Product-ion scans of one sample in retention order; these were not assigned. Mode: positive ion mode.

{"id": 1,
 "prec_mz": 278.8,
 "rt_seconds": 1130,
 "data": [[104.4, 8], [136.7, 7], [148.8, 31], [149.4, 3], [156.5, 7], [162.5, 4], [166.7, 66], [182.4, 4], [183.9, 5], [202.8, 14], [203.9, 20], [204.6, 100], [214.5, 5], [219.0, 3], [220.6, 6], [222.2, 5], [231.6, 2], [232.5, 10], [242.6, 9], [245.8, 12], [247.7, 7], [254.3, 3], [260.8, 19], [264.3, 5], [268.8, 2], [278.6, 33]]}

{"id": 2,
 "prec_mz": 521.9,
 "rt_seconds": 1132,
 "data": [[283.3, 2], [319.7, 3], [333.5, 10], [349.3, 3], [350.4, 3], [351.3, 8], [365.6, 2], [395.5, 50], [408.8, 4], [409.6, 100], [504.6, 2], [505.7, 2], [521.8, 17]]}

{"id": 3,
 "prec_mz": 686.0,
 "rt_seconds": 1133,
 "data": [[284.2, 3], [300.2, 2], [342.8, 2], [354.7, 12], [355.7, 6], [356.7, 10], [357.9, 6], [358.7, 11], [359.7, 8], [360.5, 17], [372.3, 3], [428.8, 56], [429.8, 64], [430.7, 100], [446.7, 7], [667.7, 3], [684.1, 7], [685.8, 38]]}

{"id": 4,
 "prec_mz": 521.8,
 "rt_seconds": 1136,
 "data": [[297.5, 6], [300.7, 2], [333.0, 3], [333.8, 5], [349.5, 3], [351.6, 10], [377.5, 3], [381.7, 4], [394.5, 4], [395.5, 59], [408.9, 4], [409.6, 100], [521.8, 12]]}

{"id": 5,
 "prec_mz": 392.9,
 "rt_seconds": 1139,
 "data": [[112.6, 9], [113.6, 6], [148.8, 78], [149.8, 50], [150.9, 6], [166.7, 37], [167.6, 19], [168.6, 3], [258.1, 3], [259.4, 3], [260.5, 41], [261.4, 57], [262.6, 4], [278.7, 72], [279.7, 100], [280.6, 8], [377.7, 6]]}

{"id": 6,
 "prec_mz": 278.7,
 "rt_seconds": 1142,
 "data": [[94.7, 10], [143.5, 4], [148.8, 71], [166.5, 32], [176.8, 6], [179.6, 10], [181.4, 8], [187.2, 4], [202.4, 8], [204.6, 100], [220.6, 27], [222.0, 4], [241.7, 13], [242.3, 6], [250.8, 17], [260.5, 53], [261.7, 5], [263.5, 14], [270.3, 15], [278.9, 59]]}

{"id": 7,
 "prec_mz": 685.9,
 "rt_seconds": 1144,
 "data": [[299.8, 4], [354.7, 10], [355.8, 11], [356.7, 5], [358.5, 19], [359.5, 13], [360.4, 16], [428.7, 73], [429.8, 100], [430.8, 69], [445.7, 3], [460.4, 3], [667.3, 8], [685.8, 14]]}

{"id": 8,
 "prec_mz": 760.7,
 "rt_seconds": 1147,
 "data": [[266.7, 6], [280.9, 10], [281.9, 11], [282.8, 7], [298.4, 53], [299.4, 44], [300.5, 23], [343.2, 4], [354.9, 11], [355.8, 2], [356.7, 6], [358.4, 15], [359.4, 8], [360.4, 14], [416.7, 2], [428.7, 33], [429.8, 19], [430.8, 37], [431.7, 2], [502.8, 50], [503.7, 37], [504.7, 100], [505.7, 6], [520.8, 3], [729.9, 3], [742.6, 20], [761.0, 3]]}

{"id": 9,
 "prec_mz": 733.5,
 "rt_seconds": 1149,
 "data": [[472.9, 16], [508.5, 7], [518.9, 12], [537.6, 23], [544.5, 5], [572.9, 13], [577.3, 8], [604.0, 27], [644.1, 27], [678.7, 9], [689.0, 7], [696.6, 36], [700.5, 3], [702.0, 16], [709.7, 13], [715.3, 25], [733.5, 100]]}

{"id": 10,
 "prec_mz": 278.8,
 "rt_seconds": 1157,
 "data": [[119.1, 2], [142.6, 3], [148.7, 17], [165.7, 12], [166.7, 61], [202.4, 7], [204.5, 100], [217.5, 4], [232.3, 6], [248.8, 3], [260.8, 11], [264.4, 3], [278.8, 21]]}

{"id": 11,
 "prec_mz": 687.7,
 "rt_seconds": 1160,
 "data": [[220.8, 9], [283.5, 13], [285.6, 12], [302.4, 5], [314.2, 7], [315.2, 11], [355.7, 23], [356.7, 5], [357.7, 17], [358.8, 4], [359.6, 9], [360.5, 10], [362.6, 11], [374.4, 7], [428.8, 19], [430.1, 72], [430.9, 88], [431.8, 100], [432.6, 52], [445.8, 5], [446.7, 7], [447.9, 7], [475.9, 6], [669.3, 9], [670.6, 4], [685.9, 22], [687.9, 14]]}

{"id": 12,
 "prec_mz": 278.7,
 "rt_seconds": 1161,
 "data": [[116.0, 5], [144.9, 6], [148.7, 64], [166.7, 27], [168.4, 5], [180.8, 5], [182.7, 2], [201.1, 7], [202.6, 7], [204.5, 77], [206.4, 16], [214.1, 6], [217.8, 5], [233.9, 20], [241.4, 24], [242.9, 12], [245.6, 13], [247.2, 7], [249.6, 33], [250.8, 19], [260.7, 100], [263.6, 21], [264.4, 30], [270.2, 9], [275.7, 7], [276.7, 4], [278.9, 25]]}

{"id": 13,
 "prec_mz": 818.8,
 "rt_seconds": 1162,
 "data": [[354.6, 60], [428.7, 61], [429.9, 23], [562.7, 28], [570.0, 38], [627.8, 17], [653.6, 82], [671.6, 15], [678.6, 14], [690.1, 25], [701.1, 57], [719.2, 69], [730.1, 76], [736.9, 7], [758.6, 60], [783.4, 100], [786.2, 35], [800.0, 20], [800.7, 69], [804.5, 70], [818.7, 57]]}

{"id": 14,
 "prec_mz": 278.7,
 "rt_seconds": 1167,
 "data": [[100.6, 4], [148.9, 25], [162.7, 6], [166.4, 74], [167.0, 3], [191.0, 4], [203.2, 5], [204.5, 100], [222.9, 5], [224.5, 4], [231.2, 10], [242.9, 6], [244.1, 4], [250.4, 6], [260.7, 41], [261.4, 5], [278.9, 54]]}

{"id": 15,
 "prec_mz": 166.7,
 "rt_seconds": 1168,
 "data": [[72.6, 1], [92.4, 3], [94.7, 1], [104.7, 7], [106.5, 1], [120.6, 6], [121.6, 2], [122.9, 2], [130.8, 3], [134.6, 8], [138.7, 6], [148.6, 44], [149.5, 3], [152.1, 6], [165.0, 4], [166.8, 100]]}

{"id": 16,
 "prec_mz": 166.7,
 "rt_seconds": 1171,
 "data": [[92.6, 4], [93.5, 2], [104.9, 2], [106.5, 3], [108.7, 3], [120.0, 5], [120.8, 12], [134.6, 7], [138.7, 4], [148.7, 70], [149.5, 6], [152.4, 18], [154.7, 3], [166.7, 100]]}

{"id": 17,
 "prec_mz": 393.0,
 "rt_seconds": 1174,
 "data": [[112.3, 14], [148.9, 100], [149.9, 52], [150.8, 9], [159.6, 5], [166.6, 31], [167.7, 29], [168.7, 6], [250.5, 3], [258.3, 3], [259.1, 4], [259.8, 4], [260.6, 32], [261.5, 43], [262.5, 12], [278.6, 64], [279.7, 91], [280.7, 35], [295.3, 3], [312.3, 3], [330.5, 3], [360.7, 5], [378.2, 7]]}

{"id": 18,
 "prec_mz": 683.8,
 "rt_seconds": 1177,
 "data": [[298.5, 3], [354.8, 13], [358.5, 22], [428.7, 100], [683.9, 9]]}

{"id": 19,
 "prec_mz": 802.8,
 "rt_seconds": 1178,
 "data": [[411.9, 14], [502.5, 17], [587.0, 100], [623.1, 10], [642.7, 24], [643.9, 8], [666.6, 25], [667.9, 23], [670.4, 4], [674.8, 19], [676.2, 3], [683.9, 8], [688.3, 19], [689.6, 39], [763.2, 22], [784.7, 17]]}

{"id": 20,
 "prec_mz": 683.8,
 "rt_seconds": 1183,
 "data": [[284.7, 3], [354.8, 13], [357.8, 5], [358.6, 23], [428.7, 100], [444.8, 2], [446.4, 3], [683.9, 16]]}

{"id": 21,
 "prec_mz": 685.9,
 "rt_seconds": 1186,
 "data": [[354.8, 7], [355.9, 11], [356.8, 11], [358.6, 23], [359.5, 8], [360.5, 13], [374.1, 4], [427.9, 2], [428.7, 69], [429.8, 100], [430.8, 79], [444.9, 4], [476.0, 3], [667.6, 5], [684.2, 15], [685.9, 21]]}

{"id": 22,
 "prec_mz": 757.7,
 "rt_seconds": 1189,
 "data": [[239.0, 3], [255.0, 3], [266.6, 9], [280.9, 13], [282.4, 24], [294.7, 5], [296.4, 2], [297.5, 11], [298.4, 100], [322.6, 6], [354.7, 8], [358.3, 39], [414.7, 13], [428.7, 44], [502.7, 71], [554.2, 2], [724.3, 3], [738.7, 7], [758.0, 4]]}

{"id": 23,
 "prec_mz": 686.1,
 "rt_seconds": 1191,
 "data": [[238.7, 2], [354.9, 7], [355.8, 4], [356.8, 9], [357.5, 3], [358.6, 13], [359.6, 9], [360.5, 11], [371.8, 2], [373.3, 4], [428.2, 4], [428.8, 46], [429.8, 48], [430.8, 100], [444.8, 2], [446.2, 3], [667.3, 6], [685.9, 41]]}

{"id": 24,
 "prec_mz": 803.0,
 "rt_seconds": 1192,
 "data": [[371.6, 21], [413.0, 65], [428.7, 7], [459.9, 10], [554.9, 16], [577.9, 10], [587.0, 15], [617.4, 14], [621.8, 6], [645.2, 4], [661.7, 5], [667.7, 9], [673.6, 11], [680.7, 7], [690.2, 4], [726.1, 11], [741.6, 30], [756.1, 8], [765.9, 10], [784.4, 9], [786.8, 4], [803.0, 100]]}

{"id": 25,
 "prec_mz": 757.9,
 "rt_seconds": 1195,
 "data": [[241.0, 3], [264.8, 3], [266.8, 6], [268.8, 2], [280.8, 9], [282.6, 4], [297.8, 7], [298.4, 100], [300.4, 2], [354.7, 8], [358.4, 20], [414.6, 9], [428.7, 30], [502.7, 69], [596.6, 2], [757.9, 12]]}

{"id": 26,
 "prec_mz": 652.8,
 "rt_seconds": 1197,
 "data": [[313.8, 16], [426.9, 53], [439.9, 33], [483.6, 79], [494.8, 65], [512.4, 34], [542.0, 48], [546.9, 8], [562.1, 53], [568.6, 14], [596.4, 33], [598.6, 79], [621.0, 11], [633.7, 81], [635.2, 32], [636.1, 43], [647.8, 17], [653.0, 100]]}

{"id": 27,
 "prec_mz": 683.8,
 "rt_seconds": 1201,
 "data": [[284.7, 2], [298.4, 3], [354.8, 13], [357.4, 5], [358.4, 28], [428.0, 3], [428.7, 100], [444.7, 4], [683.7, 12]]}

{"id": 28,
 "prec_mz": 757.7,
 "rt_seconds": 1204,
 "data": [[266.8, 8], [268.8, 4], [280.8, 19], [282.6, 14], [294.3, 5], [297.7, 8], [298.4, 100], [340.9, 3], [354.8, 5], [358.5, 29], [368.7, 6], [371.3, 3], [414.7, 12], [428.8, 27], [502.7, 67], [562.2, 2], [644.2, 5], [740.5, 3], [757.8, 16]]}

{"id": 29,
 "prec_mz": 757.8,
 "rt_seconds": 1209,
 "data": [[220.6, 2], [238.1, 2], [249.0, 2], [266.8, 17], [280.9, 11], [282.4, 8], [284.5, 3], [294.6, 3], [297.7, 12], [298.4, 100], [300.6, 4], [325.1, 5], [340.7, 6], [354.7, 7], [358.4, 38], [360.3, 5], [372.5, 2], [414.7, 12], [428.7, 31], [502.6, 96], [503.2, 4], [740.5, 3], [757.8, 9]]}

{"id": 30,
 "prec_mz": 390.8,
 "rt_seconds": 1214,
 "data": [[112.6, 5], [148.8, 100], [166.1, 3], [166.7, 47], [259.7, 3], [260.4, 20], [278.6, 89]]}

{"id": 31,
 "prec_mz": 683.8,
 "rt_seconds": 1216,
 "data": [[238.4, 3], [284.6, 3], [298.5, 2], [354.7, 13], [357.1, 2], [357.8, 2], [358.5, 29], [428.7, 100], [444.6, 3], [683.8, 13]]}

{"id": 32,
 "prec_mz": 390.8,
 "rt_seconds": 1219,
 "data": [[112.6, 7], [148.8, 95], [166.6, 52], [258.9, 2], [259.8, 6], [260.5, 26], [278.6, 100]]}

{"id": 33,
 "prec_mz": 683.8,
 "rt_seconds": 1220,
 "data": [[284.6, 3], [298.6, 2], [354.8, 11], [358.4, 28], [428.7, 100], [444.4, 2], [683.8, 10]]}

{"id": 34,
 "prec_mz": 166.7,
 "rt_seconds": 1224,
 "data": [[84.6, 5], [96.6, 2], [104.6, 5], [109.1, 2], [113.9, 2], [120.2, 4], [122.8, 4], [124.8, 8], [132.7, 4], [133.6, 4], [134.5, 4], [137.6, 3], [138.9, 19], [147.7, 2], [148.8, 40], [149.7, 6], [151.9, 5], [152.6, 12], [162.9, 3], [166.8, 100]]}

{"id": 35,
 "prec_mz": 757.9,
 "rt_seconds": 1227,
 "data": [[266.7, 10], [280.8, 11], [282.6, 4], [296.7, 4], [297.5, 11], [298.4, 100], [312.4, 2], [340.8, 3], [344.5, 6], [354.8, 6], [357.3, 4], [358.5, 33], [372.5, 4], [385.7, 4], [414.5, 11], [428.7, 34], [441.1, 3], [502.7, 65], [518.7, 2], [713.8, 2], [728.9, 3], [739.1, 2], [740.5, 4], [757.8, 7]]}

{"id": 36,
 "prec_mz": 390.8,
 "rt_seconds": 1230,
 "data": [[112.5, 6], [148.8, 100], [166.0, 2], [166.6, 52], [260.2, 38], [278.0, 3], [278.6, 96]]}

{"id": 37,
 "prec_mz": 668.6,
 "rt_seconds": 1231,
 "data": [[491.0, 12], [522.3, 100], [551.8, 63], [556.4, 36], [572.4, 27], [610.3, 5], [621.7, 25], [623.9, 13], [636.2, 20], [650.1, 10], [651.0, 10], [668.7, 38]]}

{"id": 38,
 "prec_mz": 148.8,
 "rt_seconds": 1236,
 "data": [[72.7, 4], [85.9, 2], [116.5, 23], [119.7, 1], [130.6, 15], [134.3, 10], [148.8, 100]]}

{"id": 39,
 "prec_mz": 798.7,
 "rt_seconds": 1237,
 "data": [[442.8, 39], [608.4, 41], [646.6, 40], [671.2, 30], [697.4, 32], [707.6, 100], [711.6, 29], [722.0, 40], [725.1, 21], [737.5, 5], [754.7, 77], [755.6, 48], [799.0, 10]]}

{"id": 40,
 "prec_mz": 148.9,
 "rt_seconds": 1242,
 "data": [[71.0, 1], [72.7, 2], [86.6, 2], [92.8, 1], [100.6, 1], [104.7, 2], [105.7, 1], [116.4, 8], [117.9, 1], [122.9, 1], [129.5, 1], [130.6, 1], [131.9, 1], [134.2, 6], [148.8, 100]]}

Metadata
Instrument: LCQ Advantage
Preparation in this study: Culture extracts fractionated into seven fractions (A-G), each run in triplicate; LC-MS/MS on an LCQ Advantage ion trap.
Run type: medium control
Treatment: untreated
Data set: Biofilm inhibitor taurolithocholic acid alters colony morphology, specialized metabolism, and virulence of Pseudomonas aeruginosa
Tags: Bile acids, biofilms, taurolithocholic acid
Repository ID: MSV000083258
